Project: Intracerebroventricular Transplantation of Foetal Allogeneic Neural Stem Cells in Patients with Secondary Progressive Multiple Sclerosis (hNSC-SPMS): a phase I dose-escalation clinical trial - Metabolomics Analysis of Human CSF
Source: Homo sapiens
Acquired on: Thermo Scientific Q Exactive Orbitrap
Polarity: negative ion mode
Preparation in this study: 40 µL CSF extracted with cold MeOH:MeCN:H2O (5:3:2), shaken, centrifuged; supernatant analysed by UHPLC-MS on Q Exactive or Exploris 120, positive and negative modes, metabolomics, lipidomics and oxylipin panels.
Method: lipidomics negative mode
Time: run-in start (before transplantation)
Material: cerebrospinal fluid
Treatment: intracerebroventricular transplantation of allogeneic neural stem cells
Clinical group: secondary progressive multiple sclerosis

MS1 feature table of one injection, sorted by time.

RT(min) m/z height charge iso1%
2.35 509.0642 4.0e5 1 35
2.35 575.0701 2.4e5 - -
2.35 602.0883 2.2e5 1 51
2.35 524.0810 1.9e5 1 19
2.35 510.0099 1.9e5 - -
2.35 319.0333 1.7e5 - -
2.35 577.0678 1.4e5 1 58
2.35 437.0252 1.3e5 - -
2.37 389.0767 6.7e7 1 36
2.37 255.2328 1.1e7 1 17
2.37 449.0977 3.8e6 1 35
2.37 599.0604 2.2e6 1 52
2.37 671.1001 1.9e6 1 56
2.37 425.0534 1.8e6 1 29
2.37 317.0370 1.4e6 - -
2.37 393.0702 7.2e5 1 17
2.37 471.0800 6.1e5 1 38
2.37 645.3173 5.7e5 - -
2.37 304.9644 4.4e5 - -
2.37 646.3185 3.9e5 1 50
2.37 433.0665 3.8e5 1 31
2.37 359.0843 3.2e5 - -
2.37 602.0581 3.2e5 - -
2.37 388.2735 3.0e5 - -
2.37 318.0361 2.3e5 - -
2.37 337.2363 2.3e5 1 24
2.37 743.1396 2.2e5 1 56
2.37 431.3017 2.2e5 1 26
2.37 419.0507 2.1e5 1 37
2.37 141.0158 1.9e5 - -
2.37 226.9866 1.9e5 - -
2.37 429.0466 1.8e5 - -
2.37 531.0462 1.8e5 1 48
2.37 581.0492 1.3e5 1 54
2.37 347.0115 1.2e5 - -
2.38 375.0250 1.5e5 - -
2.39 311.0994 1.2e6 - -
2.39 312.0988 2.1e5 - -
2.40 389.8750 2.4e5 1 33
2.41 695.3125 7.1e5 1 43
2.41 282.9948 2.6e5 - -
2.43 313.0787 1.6e7 - -
2.43 314.0779 2.9e6 - -
2.43 315.0752 2.1e6 - -
2.43 389.2912 1.1e6 1 26
2.43 395.0687 4.7e5 1 31
2.43 135.0471 1.3e5 - -
2.43 223.0279 2.4e8 - -
2.43 239.0594 7.6e7 - -
2.43 224.0278 3.9e7 1 7
2.43 225.0249 2.5e7 - -
2.43 240.0585 9.4e6 1 11
2.43 241.0564 8.0e6 1 3
2.43 223.3758 1.5e6 1 17
2.43 227.0217 8.5e5 - -
2.43 571.1117 7.4e5 1 49
2.43 239.4455 4.4e5 1 13
2.43 205.1591 4.3e5 1 24
2.43 581.1406 3.6e5 1 46
2.43 387.0611 3.5e5 1 32
2.43 300.0431 3.1e5 - -
2.43 281.2488 3.1e5 1 22
2.43 438.8241 3.1e5 - -
2.43 574.1099 2.7e5 1 44
2.43 335.5696 1.5e5 - -
2.43 140.0705 1.4e5 - -
2.45 222.6783 7.8e5 1 15
2.45 601.0585 7.5e5 - -
2.45 509.0098 4.3e5 - -
2.45 636.0368 1.9e5 - -
2.45 603.0566 1.4e5 - -
2.45 662.0560 1.3e5 1 54
2.45 223.6763 1.2e5 - -
2.45 511.0072 1.2e5 - -
2.46 463.0592 7.1e5 1 39
2.46 238.6715 2.6e5 - -
2.47 166.0864 2.7e5 - -
2.47 283.1664 1.6e5 - -
2.48 223.1190 1.4e5 - -
2.49 524.0619 2.3e5 - -
2.49 525.0596 1.5e5 - -
2.50 299.0266 2.2e6 - -
2.50 227.2013 6.4e5 1 17
2.50 523.0617 4.1e5 - -
2.50 300.0255 4.0e5 - -
2.51 225.0073 9.7e5 - -
2.51 206.9963 1.5e5 - -
2.51 613.0759 1.4e5 1 57
2.53 403.0922 6.2e6 1 31
2.54 450.0612 1.3e5 - -
2.55 923.2401 2.2e7 1 85
2.55 593.1226 1.8e6 1 55
2.55 743.1400 1.5e6 - -
2.55 744.1402 1.2e6 - -
2.55 815.1787 1.0e6 1 79
2.55 745.1386 9.5e5 1 46
2.55 317.0368 6.5e5 1 25
2.55 865.2158 4.1e5 1 86
2.55 524.1119 3.6e5 - -
2.55 906.2309 1.8e5 - -
2.55 359.0838 1.7e5 - -
2.55 393.0705 1.3e5 - -
2.57 222.6830 1.1e6 - -
2.57 241.0391 7.2e5 - -
2.57 460.0918 7.1e5 - -
2.57 226.0282 6.1e5 - -
2.57 321.0503 4.6e5 - -
2.57 683.1725 3.8e5 - -
2.57 833.1891 3.4e5 1 63
2.57 238.6770 3.1e5 - -
2.57 361.2600 2.7e5 - -
2.57 612.1335 2.4e5 - -
2.57 283.0858 2.3e5 - -
2.57 281.0160 1.9e5 - -
2.57 141.0158 1.9e5 - -
2.57 271.0131 1.5e5 - -
2.57 228.9658 1.4e5 - -
2.57 227.0039 1.3e5 - -
2.58 374.0451 1.3e6 - -
2.58 301.0057 4.9e5 1 30
2.58 222.9366 1.8e5 - -
2.58 1135.2214 1.6e5 - -
2.58 499.0720 1.6e5 - -
2.58 372.0516 1.4e5 - -
2.58 501.0688 1.2e5 - -
2.59 283.2644 7.0e6 1 20
2.59 240.0639 8.0e5 - -
2.59 365.2671 2.3e5 - -
2.59 1001.2163 1.5e5 - -
2.59 735.0965 1.4e5 - -
2.59 849.2211 1.2e5 - -
2.61 645.1306 5.5e5 1 50
2.61 655.1594 4.0e5 1 59
2.61 745.3884 3.0e5 - -
2.61 672.1480 2.3e5 1 50
2.61 135.0471 2.1e5 - -
2.62 460.0757 2.5e5 - -
2.63 241.2169 2.5e5 - -
2.63 417.3229 1.9e5 - -
2.63 343.0530 1.7e5 - -
2.63 226.0067 1.3e5 - -
2.64 387.0976 7.4e5 1 32
2.64 475.1312 1.6e5 - -
2.65 447.0643 1.8e6 1 38
2.66 507.0859 5.3e5 1 44
2.66 158.9744 3.5e5 - -
2.66 141.0157 2.2e5 - -
2.68 359.0116 1.5e5 - -
2.69 575.0701 7.7e5 1 41
2.69 602.0893 5.3e5 - -
2.69 623.1262 2.3e5 1 42
2.69 595.1562 1.7e5 - -
2.69 579.0686 1.4e5 - -
2.70 449.0437 7.9e6 1 35
2.70 998.2591 1.8e5 - -
2.70 894.1574 1.7e5 1 58
2.70 531.0471 1.6e5 - -
2.70 598.0807 1.5e5 - -
2.71 377.0039 1.5e6 1 30
2.71 304.9645 6.1e5 - -
2.71 509.0643 5.8e5 1 43
2.71 419.0511 5.6e5 1 30
2.71 603.0877 4.9e5 1 53
2.71 347.0113 3.1e5 - -
2.71 1223.2739 2.2e5 - -
2.71 437.0252 2.0e5 - -
2.71 232.9242 1.5e5 - -
2.71 893.1567 1.4e5 - -
2.73 695.3123 9.5e5 1 31
2.73 1225.2728 2.6e5 1 90
2.73 135.0471 2.4e5 - -
2.73 581.1401 2.3e5 - -
2.73 223.3786 1.9e5 - -
2.73 274.9720 1.3e5 - -
2.73 677.1280 1.2e5 - -
2.74 223.3751 5.9e5 - -
2.74 222.6788 4.4e5 - -
2.74 582.1405 1.7e5 - -
2.74 238.6726 1.5e5 - -
2.76 297.0472 2.0e7 - -
2.76 298.0462 4.0e6 - -
2.76 299.0439 2.7e6 - -
2.76 311.0994 1.6e6 - -
2.76 571.1117 6.9e5 1 42
2.76 242.0554 5.7e5 - -
2.76 395.0687 5.2e5 1 28
2.76 357.0140 5.0e5 1 32
2.76 316.0755 4.9e5 - -
2.76 315.0586 3.8e5 - -
2.76 312.0985 3.5e5 - -
2.76 719.1491 2.8e5 - -
2.76 227.0287 2.6e5 - -
2.76 221.0486 2.4e5 - -
2.76 721.1494 2.2e5 - -
2.76 223.1211 2.2e5 - -
2.76 490.9974 2.0e5 - -
2.76 746.1689 1.6e5 - -
2.78 255.2329 1.3e7 1 16
2.78 717.3571 5.0e5 1 62
2.78 581.0502 4.6e5 - -
2.78 337.2362 3.4e5 - -
2.78 1133.2234 3.2e5 - -
2.78 449.0614 1.9e5 - -
2.78 599.0603 1.6e6 - -
2.78 635.0369 7.3e5 1 63
2.78 601.0580 6.4e5 1 34
2.78 431.0331 4.4e5 1 32
2.78 509.0097 3.9e5 1 47
2.78 465.0570 2.0e5 - -
2.78 696.1673 1.5e5 - -
2.80 662.0556 3.0e5 1 49
2.81 389.2912 1.9e6 1 19
2.81 463.0605 7.8e5 - -
2.81 639.0328 1.3e5 - -
2.82 225.0071 1.8e5 - -
2.83 281.2488 4.0e5 - -
2.84 523.0616 4.0e5 - -
2.84 301.0233 3.0e5 - -
2.84 433.0116 1.4e5 - -
2.85 460.0939 7.0e5 - -
2.85 983.2067 1.4e5 1 90
2.86 535.0989 4.0e5 1 48
2.87 269.2486 2.1e5 - -
2.87 393.0701 1.8e5 - -
2.87 242.1758 1.5e5 - -
2.87 747.3883 1.4e5 - -
2.88 460.0783 1.3e6 - -
2.88 597.0790 2.6e5 1 52
2.88 359.0839 2.4e5 - -
2.88 653.0897 1.6e5 - -
2.88 529.1035 1.4e5 - -
2.90 461.1162 4.4e8 1 44
2.90 923.2399 4.2e7 1 87
2.90 521.1370 2.9e7 1 39
2.90 389.0766 1.6e7 1 27
2.90 465.1096 8.4e6 1 24
2.90 371.0661 4.8e6 1 27
2.90 593.1225 4.1e6 1 53
2.90 497.0927 3.1e6 1 40
2.90 507.1213 2.7e6 1 43
2.90 815.1785 1.5e6 1 73
2.90 543.1207 1.4e6 1 35
2.90 525.1321 7.5e5 1 17
2.90 683.1732 7.1e5 1 60
2.90 317.0370 6.1e5 1 24
2.90 833.1892 4.6e5 1 70
2.90 734.0951 4.4e5 - -
2.90 501.0874 4.2e5 - -
2.90 745.3879 3.7e5 - -
2.90 1134.2239 3.6e5 1 113
2.90 905.2283 3.5e5 1 72
2.90 461.3966 3.1e5 - -
2.90 431.0865 2.7e5 - -
2.90 504.1223 2.7e5 - -
2.90 339.0024 2.5e5 - -
2.90 281.0160 2.2e5 - -
2.90 432.1237 2.1e5 - -
2.90 525.1117 2.0e5 - -
2.90 449.0986 2.0e5 - -
2.90 433.1210 1.7e5 - -
2.90 748.1411 1.7e5 - -
2.90 208.9756 1.4e5 - -
2.90 579.1802 1.3e5 - -
2.92 313.0787 3.2e7 - -
2.92 314.0780 6.3e6 - -
2.92 315.0752 4.3e6 - -
2.92 150.0080 1.1e6 - -
2.92 431.1237 4.5e5 - -
2.92 300.0436 4.0e5 - -
2.92 135.0471 3.2e5 - -
2.92 317.0721 3.2e5 - -
2.92 646.1317 3.1e5 - -
2.92 524.1125 2.5e5 - -
2.92 656.1587 2.5e5 - -
2.92 460.8372 2.3e5 1 31
2.92 657.1583 1.9e5 - -
2.92 159.9446 1.7e5 - -
2.92 654.0889 1.7e5 1 55
2.92 167.0438 1.5e5 - -
2.92 301.0412 1.5e5 - -
2.92 461.3882 1.5e5 - -
2.92 530.1370 1.2e5 - -
2.94 655.1595 3.3e5 - -
2.95 535.1345 4.7e5 1 52
2.95 997.2589 2.4e5 1 92
2.95 1073.2563 9.6e5 1 91
2.95 697.1654 1.4e5 - -
2.97 733.0657 2.4e5 - -
2.97 746.3896 1.6e5 - -
2.97 475.1313 3.6e5 1 38
2.97 822.1176 1.2e5 - -
2.99 283.2643 1.1e7 1 20
2.99 365.2672 2.6e5 1 23
3.00 417.3228 1.8e5 - -
3.01 595.1549 3.7e5 1 48
3.01 655.1234 3.2e5 1 57
3.01 253.0752 2.6e5 - -
3.03 674.1288 1.2e6 1 57
3.03 695.1659 3.2e5 1 50
3.03 347.0113 3.0e5 1 17
3.03 551.1112 1.3e5 1 40
3.03 521.0828 5.3e7 1 49
3.03 445.0849 9.0e6 1 37
3.03 449.0436 3.8e6 1 34
3.03 611.1331 3.6e6 1 55
3.03 581.1043 2.7e6 1 47
3.03 647.1093 2.1e6 1 58
3.03 525.0774 1.9e6 1 24
3.03 491.0905 1.8e6 1 45
3.03 1223.2735 1.0e6 1 115
3.03 419.0510 7.1e5 1 31
3.03 603.0864 5.3e5 1 50
3.03 509.0645 4.6e5 1 37
3.03 304.9644 3.5e5 - -
3.03 378.0036 3.2e5 - -
3.03 571.1121 1.2e5 1 53
3.03 437.0251 1.2e5 1 34
3.05 150.0080 9.4e5 - -
3.05 729.1776 4.5e5 1 72
3.05 743.1902 2.7e5 1 71
3.06 719.1498 5.4e5 1 55
3.06 1284.2410 3.6e5 1 99
3.06 582.0505 2.8e5 1 55
3.06 1283.2409 2.6e5 - -
3.06 746.1691 2.4e5 1 76
3.06 821.1171 1.5e5 - -
3.07 671.1000 6.4e6 1 62
3.07 707.0769 8.8e5 1 56
3.07 731.0667 4.0e5 1 75
3.07 596.1222 2.3e5 - -
3.07 735.0960 2.3e5 - -
3.07 803.1068 2.2e5 1 80
3.07 736.0939 2.0e5 1 41
3.08 684.1740 1.3e5 - -
3.09 519.1038 5.0e5 1 44
3.10 669.1201 4.3e5 1 58
3.12 685.1161 1.5e5 - -
3.13 595.1017 2.4e6 1 53
3.13 505.0511 3.9e5 1 36
3.13 667.1422 1.4e5 1 59
3.14 748.1392 1.3e5 1 49
3.15 535.0988 1.1e6 1 44
3.15 820.1880 2.1e5 1 76
3.15 793.1692 1.9e5 - -
3.15 795.1675 1.8e5 1 55
3.15 794.1699 1.7e5 - -
3.15 803.1976 1.6e5 1 77
3.16 311.2959 1.5e5 1 21
3.18 797.1273 1.3e5 - -
3.21 803.1614 1.9e5 1 73
3.24 743.1404 2.9e6 1 71
3.24 806.1358 1.7e5 1 65
3.24 779.1170 1.3e5 1 59
3.25 893.1577 2.8e5 1 83
3.26 533.1561 1.5e5 1 46
3.30 743.1918 3.7e5 1 69
3.30 359.0153 1.4e5 1 19
3.34 593.1230 3.3e6 1 55
3.34 683.1734 3.2e5 1 62
3.34 719.1503 1.6e5 1 61
3.34 746.1695 1.3e5 1 70
3.35 236.9922 2.0e5 - -
3.35 343.0376 1.3e5 - -
3.40 187.0093 1.8e5 - -
3.47 533.4070 2.7e5 1 40
3.47 473.3856 1.9e5 - -
3.74 677.5507 1.3e5 1 49
3.78 641.5733 1.7e5 - -
3.78 701.5952 6.1e5 1 56
3.90 785.6713 1.4e5 1 59
4.34 209.9487 1.1e6 1 13
4.34 389.3098 5.1e5 1 25
4.39 477.2499 2.2e5 - -
4.42 435.2029 7.7e5 - -
4.42 411.1585 1.7e5 - -
4.47 287.9947 2.2e5 - -
4.47 436.2063 2.0e5 - -
4.49 525.2500 1.8e5 - -
4.70 192.9581 1.2e5 - -
4.70 217.0029 2.6e6 1 6
4.70 359.0154 2.8e5 1 18
4.70 343.0377 2.1e5 1 29
4.70 187.0094 1.8e5 1 11
4.70 202.9871 1.7e5 1 6
4.71 201.0251 3.0e6 1 11
4.72 236.9923 3.0e5 - -
4.73 283.0291 2.2e5 1 15
4.73 234.9758 6.6e5 1 7
4.75 158.9746 2.9e5 - -
4.80 521.0833 1.9e5 1 43
